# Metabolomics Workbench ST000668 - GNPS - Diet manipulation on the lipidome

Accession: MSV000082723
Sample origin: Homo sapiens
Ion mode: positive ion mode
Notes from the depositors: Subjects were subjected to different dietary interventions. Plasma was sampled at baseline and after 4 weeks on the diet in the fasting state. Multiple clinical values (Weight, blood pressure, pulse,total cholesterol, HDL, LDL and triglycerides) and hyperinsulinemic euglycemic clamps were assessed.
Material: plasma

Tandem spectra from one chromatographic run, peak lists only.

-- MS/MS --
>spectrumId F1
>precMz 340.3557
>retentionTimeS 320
Ion m/z, rel. int.
88.0770, 0.08
121.0275, 0.07
149.0230, 0.76
177.0053, 0.06
177.0442, 0.32
195.0145, 0.47
195.0285, 0.13
195.0511, 0.31
219.0550, 0.35
219.0877, 0.14
279.0933, 0.67
340.3523, 1.00

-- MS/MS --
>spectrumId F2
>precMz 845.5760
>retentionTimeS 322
Ion m/z, rel. int.
184.0728, 0.44
540.4736, 0.14
664.4695, 0.22
723.5375, 0.69
758.5666, 0.20
766.5693, 0.21
782.5640, 0.16
784.5787, 0.45
792.5865, 0.29
804.5471, 0.41
810.5927, 0.46
822.5078, 0.53
822.5576, 1.00
845.5701, 0.46

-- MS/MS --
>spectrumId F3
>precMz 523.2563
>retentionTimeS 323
Ion m/z, rel. int.
129.0701, 0.06
131.0491, 0.09
131.0844, 0.16
132.1347, 0.03
133.0649, 0.06
141.0712, 0.03
144.0551, 0.07
145.0603, 0.03
147.0824, 0.04
159.0199, 0.15
159.0799, 0.97
215.0820, 0.08
253.1233, 0.12
523.2596, 1.00

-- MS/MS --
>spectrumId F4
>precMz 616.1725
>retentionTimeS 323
Ion m/z, rel. int.
131.0831, 0.02
159.0191, 0.04
159.0805, 0.25
215.0868, 0.04
219.0763, 0.02
253.1233, 0.03
275.1383, 0.03
296.2985, 0.02
369.3504, 0.03
521.5916, 0.02
523.2589, 0.61
523.4047, 0.03
557.1620, 0.18
616.1746, 1.00

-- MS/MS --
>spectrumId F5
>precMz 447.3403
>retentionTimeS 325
Ion m/z, rel. int.
71.0871, 0.05
149.0227, 0.09
151.0764, 0.05
165.0906, 0.19
167.0700, 0.29
193.0830, 0.05
349.3451, 0.07
352.3555, 0.68
366.3711, 0.44
403.3676, 0.05
413.3448, 0.07
429.3735, 0.37
431.3519, 1.00
447.3435, 0.06

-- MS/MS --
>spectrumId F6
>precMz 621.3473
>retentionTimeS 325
Ion m/z, rel. int.
149.0245, 0.04
151.0769, 0.02
165.0914, 0.03
167.0711, 0.05
207.1019, 0.02
225.0654, 0.03
349.3457, 0.03
352.3571, 0.24
366.3716, 0.19
415.1760, 0.05
429.3688, 0.08
431.3501, 0.31
447.3476, 0.06
621.3441, 1.00

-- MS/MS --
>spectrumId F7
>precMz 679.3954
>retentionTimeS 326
Ion m/z, rel. int.
59.0630, 0.04
119.0853, 0.06
184.0729, 0.09
352.3564, 0.06
366.3684, 0.04
415.1769, 0.03
429.3712, 0.03
431.3489, 0.09
447.3483, 0.03
519.3669, 0.05
621.3433, 0.58
653.4377, 1.00
670.4656, 0.39
679.3906, 0.19

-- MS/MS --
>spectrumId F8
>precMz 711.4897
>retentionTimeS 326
Ion m/z, rel. int.
59.0627, 0.07
184.0734, 0.78
683.5463, 0.03
701.5568, 1.00
711.4913, 0.86

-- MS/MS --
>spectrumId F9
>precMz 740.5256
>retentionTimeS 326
Ion m/z, rel. int.
88.1130, 0.02
184.0730, 0.05
701.5550, 0.44
711.4899, 1.00
740.5306, 0.26

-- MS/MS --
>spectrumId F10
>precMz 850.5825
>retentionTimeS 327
Ion m/z, rel. int.
184.0725, 0.23
667.5218, 0.04
681.4406, 0.04
701.5557, 0.32
711.4908, 0.65
722.5110, 0.02
740.5298, 0.42
791.5115, 0.07
832.5818, 0.59
850.5899, 1.00

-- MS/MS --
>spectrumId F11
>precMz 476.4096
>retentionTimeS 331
Ion m/z, rel. int.
151.0770, 0.04
165.0600, 0.05
165.0895, 0.04
167.0696, 0.17
175.0766, 0.05
187.0351, 0.49
191.1048, 0.06
193.0902, 0.04
340.3584, 0.48
413.3421, 0.06
431.3483, 1.00
453.3282, 0.78
453.3904, 0.13
476.4114, 0.02

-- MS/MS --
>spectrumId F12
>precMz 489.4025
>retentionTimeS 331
Ion m/z, rel. int.
59.0630, 0.44
151.0768, 0.05
167.0699, 0.17
181.0815, 0.03
187.0361, 0.20
193.0866, 0.03
203.1045, 0.04
340.3563, 0.31
431.3476, 1.00
453.3037, 0.03
453.3329, 0.42
453.3973, 0.10
476.4163, 0.11
489.4042, 0.26

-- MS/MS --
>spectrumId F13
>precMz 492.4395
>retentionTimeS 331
Ion m/z, rel. int.
102.1278, 0.09
165.0902, 0.10
167.0688, 0.13
187.0358, 0.13
340.3548, 0.29
363.1667, 0.05
429.3665, 0.26
431.3486, 1.00
447.3440, 0.07
453.3322, 0.39
453.3887, 0.13
475.2940, 0.10
489.4029, 0.40
492.4422, 0.34

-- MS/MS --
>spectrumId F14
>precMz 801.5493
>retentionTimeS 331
Ion m/z, rel. int.
184.0732, 0.53
219.1741, 0.99
431.3481, 0.05
492.4387, 0.02
677.5541, 0.22
678.5042, 0.17
678.5541, 0.12
689.5546, 0.92
784.5201, 0.11
801.5477, 1.00

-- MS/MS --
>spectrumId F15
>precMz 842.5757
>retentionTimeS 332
Ion m/z, rel. int.
59.0627, 0.07
184.0729, 0.26
677.5508, 0.02
689.5535, 0.07
792.5869, 0.06
801.5495, 0.14
808.5797, 1.00
810.5935, 0.10
826.5256, 0.03
826.5899, 0.68
842.5733, 0.75

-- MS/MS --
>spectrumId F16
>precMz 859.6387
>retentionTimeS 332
Ion m/z, rel. int.
413.2649, 0.27
469.3621, 0.03
506.4916, 0.03
665.5060, 0.14
689.5551, 0.03
789.4973, 0.26
792.5828, 0.03
801.5500, 0.08
808.5804, 0.43
810.6028, 0.04
826.5878, 0.32
842.5743, 0.54
848.5724, 1.00
859.6325, 0.07

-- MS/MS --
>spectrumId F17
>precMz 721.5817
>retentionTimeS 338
Ion m/z, rel. int.
184.0734, 0.10
528.4725, 0.21
652.4630, 0.35
711.5364, 1.00
721.5806, 0.24

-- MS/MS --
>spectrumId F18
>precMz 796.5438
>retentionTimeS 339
Ion m/z, rel. int.
184.0730, 0.18
711.5380, 0.04
727.5703, 0.10
749.5544, 0.04
772.5491, 0.03
774.5590, 0.23
778.2244, 0.02
778.5345, 1.00
796.5421, 0.12

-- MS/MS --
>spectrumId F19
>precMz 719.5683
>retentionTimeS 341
Ion m/z, rel. int.
177.0907, 0.02
184.0730, 0.54
327.0777, 0.09
383.1413, 0.14
429.3701, 0.09
439.2016, 0.34
489.3935, 0.12
495.2657, 0.22
551.3242, 0.49
568.3578, 0.05
717.2526, 0.01
719.5680, 1.00

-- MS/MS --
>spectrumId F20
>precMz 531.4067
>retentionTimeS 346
Ion m/z, rel. int.
57.0719, 0.15
57.0823, 0.73
59.0625, 0.12
71.0878, 0.22
104.9968, 0.16
111.1144, 0.16
273.1747, 0.34
291.2064, 0.70
345.2134, 0.57
471.3761, 1.00

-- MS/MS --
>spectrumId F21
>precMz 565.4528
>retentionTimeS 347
Ion m/z, rel. int.
59.0630, 0.43
88.1148, 0.02
177.0885, 0.03
273.1931, 0.07
291.1982, 0.10
345.2076, 0.13
429.3671, 0.13
429.4044, 0.03
471.3654, 0.10
489.3904, 0.30
531.4036, 1.00
531.4369, 0.14
547.4531, 0.03
565.4517, 0.29

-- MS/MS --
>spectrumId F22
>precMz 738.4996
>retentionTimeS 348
Ion m/z, rel. int.
184.0730, 0.28
531.4066, 0.02
597.4841, 0.06
679.4818, 0.02
715.5695, 1.00
738.5021, 0.04

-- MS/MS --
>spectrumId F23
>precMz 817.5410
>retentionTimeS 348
Ion m/z, rel. int.
179.1061, 0.13
184.0733, 0.12
219.1740, 0.58
235.1694, 0.03
555.4928, 0.04
597.4848, 0.14
679.4843, 0.06
688.3958, 0.04
715.5723, 1.00
730.5359, 0.29
738.5041, 0.09
738.5555, 0.30
744.4584, 0.10
817.5451, 0.91

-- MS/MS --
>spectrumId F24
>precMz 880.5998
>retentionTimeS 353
Ion m/z, rel. int.
184.0731, 0.15
521.5096, 0.05
603.5318, 0.43
780.5496, 1.00
845.6135, 0.07
863.5621, 0.05
863.6219, 0.11

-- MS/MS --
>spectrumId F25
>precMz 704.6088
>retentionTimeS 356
Ion m/z, rel. int.
125.0000, 0.04
184.0732, 1.00
184.9606, 0.03
185.0759, 0.34
686.5635, 0.09
701.5532, 0.02
702.3212, 0.07

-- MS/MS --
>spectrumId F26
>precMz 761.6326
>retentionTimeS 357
Ion m/z, rel. int.
184.0731, 0.31
542.4875, 0.28
666.4792, 0.38
703.5714, 0.96
704.5714, 0.12
725.5533, 1.00

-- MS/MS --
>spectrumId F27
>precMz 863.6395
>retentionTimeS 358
Ion m/z, rel. int.
184.0726, 0.14
521.5066, 0.03
806.5627, 0.22
830.5629, 1.00
845.6097, 0.04

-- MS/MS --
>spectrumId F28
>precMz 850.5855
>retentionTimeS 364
Ion m/z, rel. int.
184.0735, 0.03
573.4851, 0.03
595.4673, 0.17
719.4586, 0.17
768.5509, 0.02
778.5336, 1.00
832.5887, 0.04
850.5930, 0.11

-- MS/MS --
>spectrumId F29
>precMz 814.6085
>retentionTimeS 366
Ion m/z, rel. int.
184.0721, 0.25
629.5426, 0.03
706.5347, 0.08
756.5494, 0.79
776.5746, 1.00
796.6106, 0.06
814.6067, 0.37

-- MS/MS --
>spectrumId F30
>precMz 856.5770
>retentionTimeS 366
Ion m/z, rel. int.
184.0723, 0.26
579.5316, 0.03
629.5420, 0.03
706.5364, 0.01
756.5466, 0.67
776.5728, 0.21
796.6074, 0.06
814.6057, 0.30
838.6167, 0.04
856.5778, 1.00
